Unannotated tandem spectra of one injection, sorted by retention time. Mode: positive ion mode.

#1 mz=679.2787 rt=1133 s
(365.1361,100) (337.1056,32)
(366.1370,26) (135.0812,14)
(209.1155,11) (335.2145,8)
(591.2894,5) (311.1496,5)
(493.2544,5) (337.1857,5)
(541.2325,5) (338.1624,4)
(326.1723,4) (210.1252,4)
(494.2611,4) (367.1440,4)
(228.1388,4) (131.0674,4)
(299.0981,3) (372.2082,3)
(137.0968,3) (338.1181,3)
(301.0317,3) (303.1457,3)
(323.9593,3) (475.1897,3)
(237.1169,3) (573.2280,3)
(133.0807,3) (495.2579,3)
(261.1308,3) (301.1331,3)
(353.1460,3) (664.6249,3)
(280.2599,3) (355.0896,3)

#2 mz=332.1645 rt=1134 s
(149.0582,100) (105.0336,91)
(150.0651,15) (225.0385,10)
(302.2376,7) (270.0405,7)
(209.0122,6) (285.2091,6)
(148.0662,6) (217.0496,5)
(247.1318,5) (275.1670,5)
(173.0824,5) (226.0459,5)
(239.1882,5) (180.9993,4)
(121.0593,4)

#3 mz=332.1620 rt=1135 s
(149.0602,100) (105.0347,52)
(150.0610,13) (109.0270,6)
(151.0613,5) (169.1087,5)
(192.9971,5) (211.1354,5)
(147.0442,5) (243.1415,5)
(148.1941,5) (149.1095,4)
(199.1203,4) (133.1012,4)
(160.9764,4) (111.9598,4)
(279.2279,4) (227.0001,4)
(281.9806,4) (229.1627,4)
(225.0374,4) (227.2008,4)
(293.1493,4) (263.9176,4)
(119.0648,3)

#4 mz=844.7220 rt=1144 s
(664.6222,100) (682.6309,72)
(665.6208,45) (280.2623,36)
(262.2528,34) (683.6369,26)
(298.2717,24) (647.6104,18)
(263.2370,15) (628.5924,13)
(682.5579,12) (646.6029,12)
(666.6375,11) (438.3917,11)
(300.2865,10) (316.2666,10)
(357.1417,9) (137.0519,8)
(758.0073,8) (179.1181,8)
(149.0876,8) (235.0390,8)
(518.0339,8) (754.0820,7)
(562.3317,7) (684.6426,7)
(456.4015,7) (111.0864,7)
(209.1198,7) (385.3945,7)
(291.1856,7) (649.2371,7)
(667.2356,7) (278.1431,7)
(365.1303,7) (384.3852,7)

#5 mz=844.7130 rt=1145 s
(664.6233,100) (682.6357,63)
(280.2599,51) (665.6231,37)
(262.2534,32) (683.6288,30)
(298.2714,30) (666.6296,19)
(451.2295,14) (263.2389,12)
(646.6090,10) (184.0864,10)
(219.2092,10) (468.3961,10)
(535.2137,10) (647.6100,9)
(111.1214,9) (244.1107,8)
(366.3647,8) (684.6443,8)
(289.1380,8) (163.1156,8)
(483.3437,8) (237.1140,7)
(242.2496,7) (634.0430,7)
(297.0867,7) (602.8890,7)
(707.4430,7) (350.8881,7)
(384.3822,7) (262.2870,7)
(426.3957,7) (454.3690,7)
(764.3320,7) (131.1122,7)

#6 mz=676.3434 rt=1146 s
(365.1352,100) (337.1067,42)
(287.1480,14) (173.0771,9)
(149.0590,8) (158.1490,5)
(339.1324,5) (175.1358,5)
(591.2828,5) (115.0816,5)
(366.1406,5) (268.9851,5)
(165.0560,5) (147.1134,5)
(279.2279,5) (211.0954,5)
(337.2369,5) (639.4950,5)
(674.4941,5) (231.1440,4)
(200.1210,4) (271.1092,4)
(657.2070,4) (599.0294,4)
(644.4051,4) (281.1363,4)
(327.1545,4) (335.1596,4)
(207.1037,4) (207.1354,4)
(393.0838,4) (242.2860,4)
(288.1559,4) (550.1116,4)
(132.9856,4) (254.1076,4)

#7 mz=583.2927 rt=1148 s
(558.0330,100) (537.2687,98)
(327.3435,86) (203.0712,77)
(485.0542,70) (249.0422,67)
(421.1178,65) (311.2972,64)
(267.1135,63) (193.0892,61)
(395.2063,61) (126.0590,59)
(335.2249,59) (188.0501,58)
(351.2141,58) (221.1005,57)
(581.5659,52) (281.1373,50)
(283.9536,50) (321.2883,49)
(218.0808,49) (257.1391,48)
(135.1386,45) (141.1015,45)
(350.1405,44) (475.9954,44)
(172.0897,43) (221.1223,43)
(327.2553,43) (349.2112,43)

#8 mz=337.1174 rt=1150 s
(335.2189,100) (207.1365,82)
(179.0981,63) (191.0651,63)
(181.0787,63) (335.3544,61)
(237.1606,59) (173.0967,58)
(194.0917,58) (209.0322,58)
(266.1363,56) (137.0273,56)
(163.1427,55) (170.0862,55)
(196.9877,55) (223.0899,54)
(220.1501,54) (113.0821,53)
(228.0274,52) (227.0434,49)

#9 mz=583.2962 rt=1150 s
(581.3463,100) (181.0790,72)
(337.1016,70) (125.0574,67)
(537.2645,67) (558.0104,64)
(127.1098,61) (209.0900,59)
(152.0383,56) (249.0106,56)
(358.1980,55) (538.2720,52)
(520.3776,51) (107.0160,51)
(165.0522,51) (135.1357,50)
(453.2113,48) (567.4406,48)
(311.3106,46) (267.1487,45)
(276.0313,45) (284.2964,45)
(222.0839,44) (462.3714,43)
(164.9108,42) (235.0612,42)
(240.1338,41) (249.1173,41)
(195.0974,41) (325.1190,41)
(309.1674,40) (559.0207,39)
(103.0383,39) (204.0973,38)
(374.9112,38) (563.5671,38)

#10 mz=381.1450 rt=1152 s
(336.2250,100) (291.1696,89)
(337.2259,41) (279.1647,40)
(157.0449,31) (293.1700,30)
(175.1502,27) (292.1725,26)
(180.1026,25) (206.1182,25)
(148.1254,23) (193.0755,22)
(209.0853,22) (110.0604,21)
(195.0868,20) (329.2080,19)
(206.0612,19) (115.0740,18)
(128.0728,18) (225.1539,17)
(263.1348,17) (337.1659,17)
(182.1319,17) (233.1865,16)
(97.0749,16) (150.0904,16)
(361.2921,16) (377.8567,16)
(152.0691,16) (338.2266,16)
(365.2166,16)

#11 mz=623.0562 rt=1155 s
(540.0056,100) (477.9872,49)
(558.0151,34) (475.9939,26)
(393.9704,20) (455.9857,19)
(413.9771,17) (541.0085,16)
(415.9715,15) (331.9556,11)
(351.9605,10) (290.9257,8)
(457.9845,8) (353.9566,7)
(287.9473,7) (291.9351,7)
(289.9416,6) (333.9489,5)
(373.9627,5) (411.9844,5)
(352.9469,5) (248.9798,4)
(559.0154,4) (395.9705,4)

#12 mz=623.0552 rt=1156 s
(540.0062,100) (477.9891,41)
(558.0170,35) (393.9712,28)
(413.9781,25) (455.9885,23)
(475.9945,21) (415.9714,19)
(541.0106,14) (331.9575,13)
(351.9616,9) (289.9409,9)
(269.9339,8) (353.9600,7)
(373.9653,7) (457.9842,6)
(478.9797,6) (290.9248,5)
(291.9350,5) (414.9677,5)
(267.9460,5) (204.9737,5)
(329.9552,5) (371.9696,4)
(311.9480,4)

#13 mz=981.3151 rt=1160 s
(299.0598,100) (429.0866,60)
(355.0703,53) (239.0949,49)
(430.0885,44) (415.0374,33)
(167.0545,33) (359.0262,28)
(503.1129,27) (225.0439,27)
(281.0526,25) (431.0855,24)
(300.0654,24) (301.0562,23)
(416.0381,22) (357.0650,21)
(360.0304,20) (361.0272,14)
(504.1155,14) (418.9978,12)
(373.0829,12) (221.0868,10)
(240.1007,10) (283.2607,10)
(505.1204,10) (227.0459,9)
(356.0637,9) (241.0956,9)
(295.1010,9) (342.0315,8)
(344.9811,7) (313.1096,7)
(362.0262,6) (343.0162,6)
(867.6702,6) (149.0446,6)

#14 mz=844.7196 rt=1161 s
(664.6254,100) (280.2648,50)
(262.2538,39) (682.6364,30)
(665.6241,26) (298.2766,25)
(683.6384,25) (646.6155,22)
(666.6254,15) (647.6246,14)
(628.6053,14) (299.2802,10)
(281.2661,9) (245.2301,9)
(337.1149,9) (684.6450,8)
(365.1332,7) (426.3880,6)
(457.2302,6) (263.2502,5)
(264.2381,5) (231.1982,5)
(193.2012,5) (151.1527,5)
(841.5425,5) (385.3880,5)
(101.0599,5) (667.6359,5)
(282.2814,5) (131.0040,4)
(384.3808,4) (439.2710,4)
(210.9998,4) (430.3092,4)
(819.0386,4) (235.0541,4)

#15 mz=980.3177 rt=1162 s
(239.0967,100) (355.0695,86)
(299.0596,86) (429.0895,79)
(300.0598,71) (359.0268,39)
(167.0551,38) (415.0453,34)
(356.0738,30) (225.0442,28)
(221.0815,27) (301.0624,19)
(295.1021,19) (360.0249,19)
(240.0942,18) (357.0662,17)
(504.1106,16) (430.0930,16)
(283.2621,15) (285.0093,15)
(281.0473,15) (503.1033,14)
(226.0441,13) (954.3742,12)
(342.0187,11) (149.0432,11)
(374.0732,11) (505.1067,10)
(227.0401,10) (344.9742,10)
(431.0822,9) (417.0286,9)
(418.9977,9) (241.0871,9)
(309.2901,9) (416.0403,8)

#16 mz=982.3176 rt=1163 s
(239.0968,100) (355.0682,80)
(359.0286,79) (299.0630,67)
(429.0907,59) (167.0552,48)
(300.0590,40) (360.0340,39)
(356.0671,38) (301.0562,35)
(430.0897,34) (503.1025,33)
(504.1087,31) (415.0342,27)
(225.0426,26) (221.0820,25)
(241.0934,25) (240.0912,25)
(341.0168,23) (373.0820,23)
(281.0519,23) (431.0871,22)
(357.0663,22) (295.1042,22)
(361.0339,16) (283.0452,15)
(417.0438,15) (313.1100,15)
(505.1142,14) (416.0365,14)
(140.0669,13) (149.0486,13)
(980.2900,12) (866.6696,11)
(490.0463,11) (226.0454,11)

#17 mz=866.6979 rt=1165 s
(175.1368,100) (708.6516,88)
(690.6382,63) (863.0431,56)
(307.0869,53) (183.1526,49)
(210.7603,49) (413.1823,48)
(841.5304,47) (863.5711,46)
(231.1656,45) (312.1029,45)
(372.2606,45) (667.3544,45)
(488.2777,43) (841.5660,43)
(305.0708,42) (261.2217,41)
(410.2197,40) (485.2869,40)
(337.1064,39) (267.1577,38)
(748.5018,38) (863.6688,38)
(397.0188,37) (747.4761,37)
(738.0712,37) (343.0454,36)
(196.8686,36) (298.1591,36)
(591.4567,36) (415.0988,35)
(535.3862,35) (141.0951,34)
(215.1205,34) (341.1560,34)

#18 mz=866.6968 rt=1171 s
(314.2707,100) (587.5495,89)
(806.6085,86) (191.1124,84)
(864.6235,81) (690.6337,76)
(388.2476,75) (864.6788,72)
(145.0827,68) (377.2477,68)
(863.5784,68) (803.9816,66)
(337.1024,63) (115.1096,62)
(525.2612,62) (123.0398,61)
(135.1162,61) (528.9994,61)
(673.4882,60) (573.5234,58)
(225.0762,57) (179.0670,56)
(233.1823,55) (243.2129,54)
(477.0208,54) (708.6633,54)
(554.0027,53) (251.1989,52)
(278.1907,52) (551.4016,52)
(479.1269,50) (537.3503,48)
(844.5076,48) (291.1569,48)
(303.0618,48) (864.0417,47)

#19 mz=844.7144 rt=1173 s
(664.6216,100) (280.2638,58)
(682.6339,52) (665.6248,49)
(262.2516,32) (683.6379,27)
(298.2747,15) (646.6142,14)
(384.3866,13) (263.2403,9)
(281.2722,9) (666.6395,8)
(647.6146,7) (278.2482,7)
(245.2261,6) (133.1035,6)
(841.0541,6) (316.2817,6)
(173.1509,6) (662.6138,6)
(628.6064,5) (385.3913,5)
(401.1334,4) (108.0824,4)
(667.6475,4) (95.0904,4)
(663.6141,4) (264.2402,4)
(147.1187,3) (165.1672,3)
(366.3772,3) (235.2439,3)
(156.1024,3) (434.2626,3)
(665.5548,3) (259.2210,3)

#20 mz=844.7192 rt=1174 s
(664.6227,100) (665.6292,31)
(280.2628,31) (682.6343,31)
(262.2517,21) (683.6351,20)
(646.6102,17) (384.3820,16)
(263.2490,12) (662.6024,10)
(666.6373,8) (298.2706,7)
(316.2859,6) (684.6302,6)
(663.6035,5) (841.0370,5)
(173.1516,5) (243.2131,5)
(385.3846,5) (680.6177,5)
(647.6044,5) (278.2523,4)
(644.6089,4) (281.2642,4)
(147.1181,4) (436.3230,4)
(261.2317,4) (296.2662,4)
(426.3831,4) (427.3975,4)
(628.5995,4) (682.7560,4)
(245.2297,4) (629.6207,4)
(233.2275,3) (246.2310,3)

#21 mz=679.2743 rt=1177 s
(365.1323,100) (337.1052,46)
(366.1389,20) (677.4054,10)
(591.2822,9) (367.1361,9)
(608.4011,8) (495.2682,8)
(338.1161,6) (97.0665,6)
(361.2697,5) (607.3853,5)
(321.2089,5) (337.1668,5)
(118.0882,4) (123.0357,4)
(383.0150,4) (189.1613,4)
(355.1616,4) (677.2426,4)
(251.0272,4) (273.1584,4)
(420.9918,4) (677.4481,4)
(147.0753,4) (626.7249,4)
(179.0664,4) (181.0841,4)
(256.1544,4) (349.2860,4)
(552.3235,4) (209.0760,3)
(665.1309,3) (174.9673,3)
(276.0091,3) (109.1011,3)

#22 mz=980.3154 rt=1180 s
(299.0618,100) (355.0713,95)
(429.0915,89) (359.0259,64)
(239.0920,51) (300.0633,38)
(356.0676,35) (225.0391,33)
(503.1189,32) (430.0947,31)
(415.0450,31) (241.0922,25)
(360.0306,23) (295.1040,21)
(431.0850,20) (369.1288,20)
(240.0951,18) (167.0533,18)
(504.1093,15) (361.0182,14)
(226.0439,14) (221.0858,14)
(357.0802,13) (341.0140,13)
(505.1066,13) (418.9926,12)
(301.0725,12) (285.0019,11)
(491.0511,10) (342.0203,9)
(301.0421,9) (223.0636,9)
(416.0143,8) (109.0674,8)
(222.0770,8) (169.0448,7)

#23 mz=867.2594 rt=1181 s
(554.0030,100) (103.0762,27)
(409.1776,13) (554.9961,13)
(806.5933,12) (556.0081,11)
(135.0372,11) (191.1599,11)
(197.0795,11) (382.2877,10)
(261.2225,10) (209.0800,10)
(271.0188,10) (151.0646,10)
(851.2134,10) (371.1646,9)
(161.0930,9) (236.1746,9)
(691.6145,9) (379.7770,9)
(686.0593,9) (204.1380,9)
(293.0639,9) (155.0995,9)
(174.1545,9) (315.1866,9)
(508.9675,9) (107.0855,8)
(207.0982,8) (353.1314,8)
(201.0706,8) (445.1345,8)
(598.0126,8) (717.3795,8)
(862.5336,8) (296.2578,8)

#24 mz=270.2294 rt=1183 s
(225.1590,100) (168.0990,40)
(226.1432,28) (207.1497,19)
(210.1079,13) (98.0584,12)
(150.0993,11) (169.0846,10)
(166.1099,9) (180.1270,9)
(167.1109,9) (224.1257,8)
(180.1453,7) (215.1313,7)
(140.0756,7) (208.1279,7)
(112.0919,7) (141.0882,6)
(183.0538,6) (208.1534,6)
(169.1064,6) (158.1588,6)
(186.1120,6) (196.0936,6)
(97.0554,5) (189.1293,5)
(163.1521,5) (126.0860,5)
(140.1093,5)

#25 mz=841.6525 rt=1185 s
(682.6302,100) (680.6183,63)
(664.6290,60) (662.6107,59)
(683.6354,37) (663.6032,34)
(665.6394,33) (681.6104,32)
(173.1489,32) (185.1354,20)
(233.1718,18) (646.6089,17)
(231.1918,14) (280.2602,13)
(175.1328,11) (384.3789,11)
(157.1336,11) (115.1091,10)
(601.3908,10) (249.2063,9)
(426.4004,9) (289.2325,9)
(298.2797,9) (429.2762,8)
(99.0838,8) (174.1485,8)
(684.6207,8) (262.2181,8)
(243.1809,8) (839.3012,8)
(647.6178,7) (623.4979,7)
(117.0941,7) (774.2028,7)
(371.2579,7) (337.2321,7)

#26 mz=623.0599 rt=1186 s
(540.0038,100) (477.9870,35)
(558.0141,31) (393.9682,24)
(455.9872,23) (415.9701,23)
(475.9876,20) (331.9532,17)
(541.0059,13) (413.9745,11)
(289.9409,8) (311.9459,7)
(351.9598,7) (457.9883,6)
(478.9930,6) (291.9413,6)
(95.0865,5) (476.9821,5)
(290.9258,5) (478.9677,5)
(353.9445,5) (371.9645,5)
(352.9453,4) (292.9177,4)
(333.9499,4) (621.3965,4)
(337.1036,4) (274.9302,4)
(395.9662,4) (373.9730,4)
(433.9901,4)

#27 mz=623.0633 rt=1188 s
(540.0045,100) (477.9881,31)
(558.0168,30) (413.9781,22)
(393.9653,20) (475.9976,20)
(455.9884,18) (541.0060,16)
(415.9672,11) (331.9535,11)
(351.9602,8) (457.9837,7)
(289.9417,6) (269.9369,6)
(290.9281,6) (247.9347,5)
(414.9823,5) (353.9542,4)
(349.9666,4) (559.0280,4)
(206.9701,4)

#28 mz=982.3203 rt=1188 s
(355.0687,100) (299.0607,85)
(239.0924,82) (359.0312,69)
(429.0847,61) (225.0439,48)
(415.0367,43) (167.0517,42)
(430.0797,35) (503.1087,34)
(361.0274,24) (431.0818,24)
(360.0204,22) (300.0597,22)
(356.0681,22) (221.0856,20)
(241.0881,19) (240.0967,18)
(149.0444,17) (281.0522,16)
(505.1004,14) (417.0311,13)
(357.0596,12) (504.1123,12)
(301.0522,12) (373.0732,12)
(295.1039,11) (369.1162,11)
(416.0481,10) (207.0326,10)
(286.0066,9) (302.0496,9)
(341.0205,9) (155.1040,9)
(313.1128,8) (226.0296,8)

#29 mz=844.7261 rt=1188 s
(664.6218,100) (682.6263,52)
(662.6057,46) (280.2656,41)
(262.2520,32) (663.6084,29)
(665.6240,27) (298.2713,19)
(683.6365,19) (384.3824,17)
(263.2387,14) (646.6156,13)
(680.6208,12) (681.6100,11)
(214.1550,10) (125.1291,10)
(316.2925,8) (95.0456,8)
(809.5938,8) (385.3930,7)
(260.2359,7) (510.2418,7)
(231.1962,7) (626.5757,7)
(666.6168,7) (261.2188,7)
(244.2132,7) (386.3810,7)
(289.1477,6) (315.1701,6)
(279.2438,6) (227.0945,6)
(415.1496,6) (841.3857,6)
(278.2577,6) (645.6008,6)

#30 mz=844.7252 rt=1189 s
(664.6288,100) (662.6224,40)
(663.6186,30) (280.2677,28)
(665.6130,23) (682.6162,23)
(681.6133,19) (384.3888,16)
(662.5647,15) (683.6458,15)
(262.2551,14) (680.6310,13)
(173.1446,12) (298.2482,12)
(316.2905,11) (261.2210,11)
(680.5918,10) (278.2426,10)
(296.2495,10) (684.6350,10)
(131.0857,9) (245.2228,9)
(263.2620,9) (299.2637,9)
(243.2208,9) (337.0986,9)
(663.5674,9) (666.6334,9)
(115.1122,8) (298.2737,8)
(646.6376,8) (117.0959,8)
(250.2531,8) (263.2436,8)
(666.6705,8) (665.5565,7)

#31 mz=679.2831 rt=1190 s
(365.1347,100) (337.1048,43)
(366.1328,16) (677.4123,7)
(338.1081,5) (297.1183,4)
(139.0736,3) (377.1773,3)
(380.2045,3) (440.2957,3)
(642.6364,3) (180.0762,3)
(175.1352,3) (339.0857,3)
(675.4496,3) (337.0453,3)
(521.0448,3) (209.1193,3)
(256.9348,3) (339.1432,3)
(401.2394,3) (154.0936,3)
(271.2348,3) (113.0440,3)
(134.0919,3) (315.1939,3)
(663.4749,3) (159.1074,3)
(249.0751,3) (195.0656,3)
(209.0636,3) (269.8233,3)
(310.3128,3) (265.0984,3)
(381.0832,3) (414.9524,3)

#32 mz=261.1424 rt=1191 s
(167.0691,100) (110.0733,85)
(220.1764,72) (168.0729,64)
(184.0942,62) (136.0874,57)
(216.1236,57) (186.0389,56)
(135.0969,54) (245.0552,53)
(227.0065,51) (145.0973,49)
(229.1038,49) (185.0427,49)
(217.1556,49) (128.1361,47)

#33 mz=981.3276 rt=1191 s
(299.0600,100) (239.0947,98)
(355.0684,82) (429.0855,72)
(359.0283,50) (430.0880,42)
(225.0434,36) (503.1098,34)
(356.0679,32) (221.0859,30)
(415.0388,26) (431.0848,24)
(167.0550,22) (300.0614,21)
(240.0929,19) (301.0585,18)
(504.1086,17) (360.0324,15)
(281.0501,15) (505.1025,14)
(361.0277,14) (313.1138,14)
(357.0742,13) (227.0405,11)
(417.0317,11) (341.0187,10)
(369.1201,9) (285.0035,9)
(297.0892,9) (168.0550,9)
(373.0856,8) (295.1082,8)
(296.1019,7) (226.0431,7)
(326.9665,6) (344.9687,6)

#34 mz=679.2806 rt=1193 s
(365.1368,100) (337.1058,49)
(366.1379,20) (367.1432,7)
(209.0776,6) (677.4467,6)
(338.1045,6) (607.4025,5)
(137.0814,4) (675.5150,4)
(179.0800,4) (337.2754,4)
(362.2569,4) (656.0278,4)
(262.2553,4) (311.1361,4)
(313.1873,4) (341.2286,4)
(109.1025,4) (115.0749,4)
(195.0986,3) (177.1068,3)
(255.0659,3) (366.0938,3)
(283.1017,3) (163.0736,3)
(223.0969,3) (545.2591,3)
(275.0516,3) (357.1622,3)
(279.1978,3) (245.9027,3)
(131.0876,3) (252.0951,3)
(265.1692,3) (411.1985,3)

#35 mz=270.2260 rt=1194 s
(225.1599,100) (207.1518,32)
(167.1190,31) (168.1047,30)
(140.1066,23) (179.1168,13)
(167.0702,12) (226.1467,10)
(226.1628,10) (169.0908,9)
(170.0923,7) (150.0924,6)
(159.0933,6) (215.1203,6)
(224.1196,5) (197.1234,5)
(122.1053,5) (190.1332,5)
(231.1426,5) (126.1018,5)
(191.1396,5) (208.1505,5)
(226.1010,4) (198.0980,4)
(181.1380,4) (149.0592,4)
(227.1438,4) (229.1523,4)
(98.0596,4) (230.2493,4)

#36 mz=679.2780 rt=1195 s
(365.1362,100) (337.1038,36)
(366.1389,28) (677.4029,10)
(338.1096,10) (197.0759,7)
(367.1376,7) (439.2084,6)
(677.4607,6) (677.3366,5)
(345.1622,5) (565.3297,5)
(276.1263,5) (329.1546,4)
(400.2570,4) (274.9435,4)
(496.2674,4) (585.5358,4)
(559.2390,4) (214.9846,4)
(565.1584,4) (575.4004,4)
(117.0755,4) (396.9133,4)
(473.1447,4) (279.1276,4)
(359.1542,4) (209.1145,4)
(284.0982,4) (337.1512,4)
(663.4407,4) (355.1647,4)
(299.1191,4) (304.0661,4)
(319.2234,4) (375.2161,4)

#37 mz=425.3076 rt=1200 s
(298.1498,100) (167.1037,66)
(162.0484,65) (210.1440,49)
(337.2296,45) (237.1051,44)
(223.1000,39) (176.0474,36)
(294.1730,35) (242.1149,34)
(262.2377,34) (300.9823,34)
(133.0535,32) (423.1251,31)
(174.1539,29) (309.1309,29)
(365.1401,29) (409.2054,28)
(212.1692,27) (257.1921,27)
(345.1474,27) (182.9695,27)
(197.0675,27) (327.7598,27)
(318.1497,26) (193.0783,26)
(113.0699,25) (240.0933,25)
(367.2225,25) (141.0906,24)
(355.2199,24) (309.2189,24)
(388.2153,24) (221.0837,23)
(333.2151,23) (378.1093,22)

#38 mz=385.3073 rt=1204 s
(294.0702,100) (131.0064,84)
(383.1352,58) (140.9515,50)
(209.1110,50) (155.0877,49)
(285.1286,47) (325.2292,46)
(287.1438,46) (233.0213,45)
(339.2507,44) (232.0157,44)
(237.1095,44) (115.0916,43)
(184.1117,43) (264.1465,43)
(201.0480,41) (125.0773,40)
(180.0915,40) (147.0087,39)
(123.0451,38) (167.1242,38)
(317.2062,38) (261.1102,36)
(271.1778,36) (150.9989,36)
(117.0304,34)

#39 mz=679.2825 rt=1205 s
(365.1388,100) (337.1060,48)
(677.4241,15) (366.1328,14)
(216.9221,13) (226.9472,9)
(676.4670,8) (227.1243,7)
(551.3464,7) (359.1171,7)
(657.0941,6) (439.2126,6)
(173.0078,5) (316.8511,5)
(662.5624,5) (676.1574,5)
(144.0878,5) (179.0721,5)
(338.1065,5) (675.5245,5)
(122.0714,5) (200.9511,5)
(331.2105,5) (609.3902,5)
(644.8317,5) (244.1048,5)
(611.4824,5) (630.0964,5)
(420.8952,5) (336.9261,4)
(201.0094,4) (353.2621,4)
(229.0329,4) (485.3092,4)
(453.1535,4) (206.8914,4)

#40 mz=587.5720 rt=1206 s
(158.9627,100) (200.9513,100)
(337.0996,77) (190.9289,62)
(248.8851,61) (172.9938,60)
(245.0692,59) (193.0739,56)
(388.1857,56) (585.3909,55)
(251.0228,50) (373.3460,50)
(132.9915,48) (188.9457,48)
(476.2856,48) (437.2780,48)
(309.1184,47) (373.2790,44)
(295.0366,42) (383.0515,41)
(245.9586,41) (319.1187,41)
(531.4436,41) (385.8590,40)
(210.0747,39) (231.0899,39)
(287.0370,38) (542.4601,38)
(199.0444,37) (386.9852,37)
(300.9648,37)

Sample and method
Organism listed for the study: Colostethus panamansis
Acquired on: maXis
Medium: R2A broth
Extract: ethyl acetate
Setting: ventral skin
Data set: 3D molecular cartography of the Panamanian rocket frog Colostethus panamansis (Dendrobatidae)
